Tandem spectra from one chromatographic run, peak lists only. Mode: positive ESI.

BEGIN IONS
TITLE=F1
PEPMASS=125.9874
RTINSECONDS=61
97.9603 38
97.9919 30
110.9788 38
116.9306 100
120.9441 31
END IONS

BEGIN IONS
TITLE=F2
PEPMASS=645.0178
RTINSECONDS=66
231.0973 83
371.3854 100
422.9096 85
456.7995 86
465.1316 94
472.0633 88
481.1219 92
485.3130 98
525.7697 88
564.7817 89
END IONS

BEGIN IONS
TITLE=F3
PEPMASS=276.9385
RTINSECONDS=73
116.9368 70
134.9421 100
152.9548 40
155.9227 48
162.9418 99
194.9162 48
198.9301 69
225.9138 44
228.9301 46
234.9599 49
END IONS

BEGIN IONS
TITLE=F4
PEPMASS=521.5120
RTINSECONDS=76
208.1158 38
409.8297 34
422.8482 36
424.4785 34
427.8763 43
451.4939 49
477.4272 34
480.4945 59
501.7996 36
507.4963 100
END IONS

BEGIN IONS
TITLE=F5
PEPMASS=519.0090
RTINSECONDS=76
365.3884 27
408.8432 21
425.4591 23
442.4909 25
443.0215 24
463.9734 26
498.4931 100
507.5225 21
508.4866 21
517.4021 25
END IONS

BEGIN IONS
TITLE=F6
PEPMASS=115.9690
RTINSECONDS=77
110.9751 100
END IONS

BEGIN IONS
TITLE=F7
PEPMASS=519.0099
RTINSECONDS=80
404.4567 53
414.8570 52
442.4899 61
451.4920 83
455.3630 50
458.9842 52
459.8032 53
474.8130 72
480.4766 100
507.4987 55
END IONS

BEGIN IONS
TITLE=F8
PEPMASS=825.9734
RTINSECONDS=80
203.1047 19
558.3301 22
588.2188 23
594.8597 19
597.2114 22
603.0325 24
613.7681 29
690.6329 20
719.9436 19
825.9648 100
END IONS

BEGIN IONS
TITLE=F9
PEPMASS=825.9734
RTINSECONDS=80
388.8919 16
451.7561 28
490.8573 17
568.7805 16
622.0197 18
632.2315 22
659.8183 15
665.3612 26
670.7211 15
825.9783 100
END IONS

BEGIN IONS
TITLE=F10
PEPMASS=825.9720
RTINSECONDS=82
362.9084 23
572.7650 23
597.0460 23
622.7595 20
628.3044 20
644.0106 20
665.2996 23
692.6846 21
706.7086 21
825.9760 100
END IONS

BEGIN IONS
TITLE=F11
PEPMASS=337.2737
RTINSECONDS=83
120.0836 100
187.9029 52
224.8979 53
239.8803 51
252.8553 59
270.9042 55
276.9042 76
290.8907 51
312.9115 69
321.1743 55
END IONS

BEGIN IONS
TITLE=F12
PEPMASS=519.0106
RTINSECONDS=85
330.8909 47
367.3120 45
417.4309 44
424.4697 75
433.8580 46
442.4862 57
451.4988 44
498.5017 100
508.0245 44
517.3054 51
END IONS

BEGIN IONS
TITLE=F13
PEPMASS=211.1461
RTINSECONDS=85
97.9587 39
106.9638 55
115.9678 41
120.9507 33
122.9518 25
124.9743 64
133.9799 100
142.9865 38
158.9715 26
176.9833 27
END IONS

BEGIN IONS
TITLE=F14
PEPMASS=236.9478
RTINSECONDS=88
119.9634 50
154.9550 46
182.9383 48
198.9274 73
200.9289 92
218.9382 51
223.9528 45
232.0634 49
234.9522 100
236.9500 66
END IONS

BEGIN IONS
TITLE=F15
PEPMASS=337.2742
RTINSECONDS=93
173.0619 64
203.9821 54
242.9229 53
271.8911 52
276.8964 100
278.9079 77
284.8836 68
290.9043 80
294.9023 72
313.2031 53
END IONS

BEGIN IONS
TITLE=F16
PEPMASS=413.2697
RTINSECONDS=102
233.0285 60
256.8936 86
310.9284 58
312.0313 58
328.3905 69
352.8803 100
354.8873 60
368.8870 81
370.8865 74
370.9176 66
END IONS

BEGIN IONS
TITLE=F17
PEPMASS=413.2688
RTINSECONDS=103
256.8840 57
287.9485 60
292.9092 100
316.8630 89
317.8482 90
335.8582 83
343.3509 63
368.8801 90
370.8931 83
391.8646 60
END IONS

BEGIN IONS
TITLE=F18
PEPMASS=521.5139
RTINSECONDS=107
359.8251 62
390.1842 68
395.9883 81
405.8748 78
442.4922 91
451.4960 94
451.9902 93
453.4793 62
480.4880 100
507.5072 88
END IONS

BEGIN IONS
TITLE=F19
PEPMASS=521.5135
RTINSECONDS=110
263.0255 55
391.8252 68
408.3283 58
410.8375 67
441.7406 58
451.1260 55
451.4973 74
452.0057 64
489.5015 62
498.5020 100
END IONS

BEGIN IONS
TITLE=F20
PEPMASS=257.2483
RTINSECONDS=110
124.9734 49
142.9886 46
154.9575 45
191.9428 51
200.9286 61
216.9323 62
218.9371 88
234.9380 100
236.9492 58
248.9479 87
END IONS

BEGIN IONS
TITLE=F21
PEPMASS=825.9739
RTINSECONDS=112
370.3544 14
394.8644 18
585.7452 15
598.7005 25
613.7631 16
626.0416 16
637.2656 19
656.8005 20
797.7616 14
825.9727 100
END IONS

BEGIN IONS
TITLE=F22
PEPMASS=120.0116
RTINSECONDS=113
116.9326 100
117.9339 53
END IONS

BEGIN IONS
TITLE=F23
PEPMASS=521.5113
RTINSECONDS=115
337.8855 63
350.0953 54
378.8554 60
388.2328 66
395.4836 97
395.9844 57
443.8554 57
480.4975 100
498.4943 63
498.9970 74
END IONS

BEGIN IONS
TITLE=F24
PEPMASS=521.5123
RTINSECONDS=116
395.4852 71
408.3363 69
425.4919 67
442.4920 84
443.0215 70
451.4976 82
480.4857 100
480.5159 70
498.4482 84
498.4968 97
END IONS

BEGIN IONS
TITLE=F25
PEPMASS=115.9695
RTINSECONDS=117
110.9788 100
END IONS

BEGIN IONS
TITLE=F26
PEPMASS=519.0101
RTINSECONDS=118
378.8322 35
389.2412 42
424.3883 38
424.8322 35
442.4861 40
445.3283 38
451.4927 61
480.9691 39
498.4959 100
507.5063 50
END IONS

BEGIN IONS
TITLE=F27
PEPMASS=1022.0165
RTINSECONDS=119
195.0990 51
395.4855 46
484.2832 42
748.5670 54
820.7580 40
847.9653 48
943.9816 100
944.0746 38
945.0311 41
1001.9633 34
END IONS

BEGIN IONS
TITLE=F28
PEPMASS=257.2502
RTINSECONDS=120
98.9873 39
124.9737 56
134.9395 47
142.9863 55
152.9548 50
194.9106 66
198.9220 93
200.9272 54
212.9217 54
236.9493 100
END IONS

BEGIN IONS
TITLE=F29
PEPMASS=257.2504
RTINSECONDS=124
106.9672 55
158.9065 58
158.9291 80
198.9168 77
202.9283 84
214.9145 60
216.9315 94
234.9440 88
236.9444 100
254.9597 72
END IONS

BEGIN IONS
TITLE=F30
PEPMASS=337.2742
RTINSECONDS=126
258.9079 61
273.9097 63
274.8921 70
276.9138 90
277.9196 63
289.8962 62
294.9288 61
296.9260 64
312.9233 74
331.2108 100
END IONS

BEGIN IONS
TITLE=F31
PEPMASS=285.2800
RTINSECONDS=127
134.9431 100
167.0283 43
183.9383 43
193.8916 43
215.8901 42
226.9320 43
230.9339 44
231.2788 45
245.9254 53
282.9353 44
END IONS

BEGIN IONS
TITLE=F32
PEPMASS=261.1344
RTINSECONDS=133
97.9643 39
103.9020 41
115.9690 53
116.9720 43
125.9768 40
133.9812 100
173.9689 40
182.9868 54
218.9406 64
236.9530 59
END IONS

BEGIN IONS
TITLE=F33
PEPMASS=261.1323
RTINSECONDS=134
133.9794 75
134.9477 64
144.9786 41
152.9635 38
157.9322 41
200.9259 81
218.9376 65
224.8972 38
230.9442 58
236.9474 100
END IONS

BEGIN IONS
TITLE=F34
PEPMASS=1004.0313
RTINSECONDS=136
510.4901 12
644.0129 9
673.2335 11
712.2905 8
827.5969 8
922.0261 9
944.0012 100
944.1030 8
944.9811 12
945.3102 14
END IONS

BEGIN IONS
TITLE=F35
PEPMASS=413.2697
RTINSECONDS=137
310.9189 63
334.8688 52
336.8364 52
352.8739 74
352.8792 72
368.8775 100
370.8849 81
372.8777 54
375.8554 51
396.8403 66
END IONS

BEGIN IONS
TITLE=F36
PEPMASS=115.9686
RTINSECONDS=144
65.3839 11
104.9473 100
END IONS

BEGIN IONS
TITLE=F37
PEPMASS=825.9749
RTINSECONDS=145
205.0636 25
372.2565 19
389.1706 25
458.8094 29
605.7822 27
628.9131 23
659.7109 22
742.7086 25
745.7870 23
825.9731 100
END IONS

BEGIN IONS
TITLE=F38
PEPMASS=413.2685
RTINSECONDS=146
110.0728 48
237.0406 43
292.9077 71
297.9182 43
299.9001 47
314.8611 94
316.8449 53
334.8742 75
360.2594 46
368.8927 100
END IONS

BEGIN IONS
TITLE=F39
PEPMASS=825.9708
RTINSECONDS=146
506.8633 19
582.4360 19
631.0460 23
636.7180 22
671.7523 17
675.2488 18
683.7099 22
735.1619 18
805.3512 18
825.9689 100
END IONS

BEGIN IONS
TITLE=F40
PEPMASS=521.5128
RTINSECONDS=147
386.4780 53
414.2411 58
414.8732 58
432.4869 50
433.8331 58
448.8421 52
451.4936 50
452.0056 66
474.8260 51
480.4901 100
END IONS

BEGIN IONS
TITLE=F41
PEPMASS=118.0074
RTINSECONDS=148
97.9899 100
END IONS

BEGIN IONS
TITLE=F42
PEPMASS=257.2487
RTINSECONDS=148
125.0315 43
133.9854 47
142.9836 50
155.9241 43
164.9258 44
198.9179 77
200.9236 61
201.9250 45
234.9463 98
236.9520 100
END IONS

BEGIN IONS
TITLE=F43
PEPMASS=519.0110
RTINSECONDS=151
298.9083 54
342.2381 59
368.8125 55
395.4794 100
414.7881 60
425.3318 67
435.8791 87
451.4952 97
460.4819 55
507.4908 56
END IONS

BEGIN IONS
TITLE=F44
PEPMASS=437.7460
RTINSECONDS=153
127.0885 52
155.0831 100
243.1308 36
283.1771 44
297.8976 37
301.0143 36
381.2298 47
383.8455 52
392.8698 36
396.8765 39
END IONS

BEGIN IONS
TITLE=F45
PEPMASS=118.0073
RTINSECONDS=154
101.9515 100
END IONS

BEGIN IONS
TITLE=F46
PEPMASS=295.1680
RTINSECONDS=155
136.0772 100
220.9105 44
230.9309 49
233.9012 59
244.9121 47
251.9125 44
259.9296 44
269.9224 90
278.8992 61
289.1656 44
END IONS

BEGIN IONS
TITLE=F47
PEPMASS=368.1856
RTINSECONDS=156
131.9773 30
159.1155 100
160.1231 31
182.9033 33
201.9463 30
224.9218 34
260.9108 31
290.9098 32
318.8851 34
341.2484 31
END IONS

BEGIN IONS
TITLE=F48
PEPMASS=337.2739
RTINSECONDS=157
210.0351 54
221.9322 48
237.9392 50
258.8814 61
258.9420 53
269.9201 55
276.8983 100
291.9065 59
294.9121 59
296.9177 52
END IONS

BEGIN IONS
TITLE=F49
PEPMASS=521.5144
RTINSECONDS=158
395.4843 100
395.9962 48
428.8381 45
451.4930 56
451.9911 48
480.4929 56
490.5090 43
498.4893 47
498.5222 76
507.5134 82
END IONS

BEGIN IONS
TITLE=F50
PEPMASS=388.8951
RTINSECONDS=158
149.0283 100
214.0576 44
251.9036 46
276.8866 48
290.9035 55
294.9099 53
320.9247 47
323.2300 65
332.8647 61
368.8808 45
END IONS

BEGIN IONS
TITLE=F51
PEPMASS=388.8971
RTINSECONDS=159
149.0251 100
230.1482 59
235.1233 77
251.9100 59
269.9200 91
270.0663 58
270.9206 66
275.8730 67
290.8957 65
318.8495 77
END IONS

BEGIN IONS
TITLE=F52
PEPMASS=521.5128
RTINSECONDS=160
284.1652 45
304.1539 62
395.4837 100
433.4953 50
442.4890 100
451.4891 78
477.2794 59
480.4807 75
498.4978 92
519.3065 54
END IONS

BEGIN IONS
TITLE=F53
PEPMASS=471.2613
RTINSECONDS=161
186.0862 100
189.0203 46
198.1295 46
215.1379 66
287.9114 43
318.8673 47
336.0953 44
373.1440 42
394.3188 45
423.8514 54
END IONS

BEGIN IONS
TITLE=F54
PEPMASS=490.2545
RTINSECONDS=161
197.1391 32
230.1155 100
243.1059 34
359.1614 49
370.2089 35
372.1759 41
396.3884 32
410.7407 32
446.8589 51
459.4661 37
END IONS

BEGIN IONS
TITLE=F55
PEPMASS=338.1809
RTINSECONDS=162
152.9548 68
172.1128 62
173.1382 62
193.0999 81
221.9241 66
244.1319 62
278.9047 100
290.9007 90
314.9286 68
330.9226 87
END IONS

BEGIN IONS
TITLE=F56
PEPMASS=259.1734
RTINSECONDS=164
128.0020 52
129.1026 80
172.9722 66
185.9248 59
188.0708 100
201.1552 55
217.9318 63
226.8990 58
236.9510 90
248.9495 53
END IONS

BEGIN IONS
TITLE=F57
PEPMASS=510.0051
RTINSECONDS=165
189.1189 82
283.1763 80
399.1589 83
408.9196 91
421.1188 82
422.1446 76
423.8309 88
465.2303 83
468.8215 76
508.2412 100
END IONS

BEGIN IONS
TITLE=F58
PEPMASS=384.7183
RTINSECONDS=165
129.1021 94
155.0835 82
159.0788 46
173.0950 69
211.1424 50
244.1669 100
299.9070 56
325.1949 45
338.8973 48
341.1868 65
END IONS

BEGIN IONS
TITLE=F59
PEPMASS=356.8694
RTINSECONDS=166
127.0866 51
147.0780 56
155.0819 41
161.1004 51
176.1175 32
186.1259 41
244.1301 100
248.9424 33
349.1888 48
350.1899 32
END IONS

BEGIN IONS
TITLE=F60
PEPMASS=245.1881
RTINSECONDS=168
103.0557 57
129.1031 60
167.0131 58
173.9479 60
178.9176 74
182.0108 58
182.9329 60
201.9350 59
208.9434 65
230.9377 100
END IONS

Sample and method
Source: Homo sapiens
Mass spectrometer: maXis
Preparation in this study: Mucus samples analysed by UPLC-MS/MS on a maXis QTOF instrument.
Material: lung mucus (sputum)
Study: CF sinusitis samples
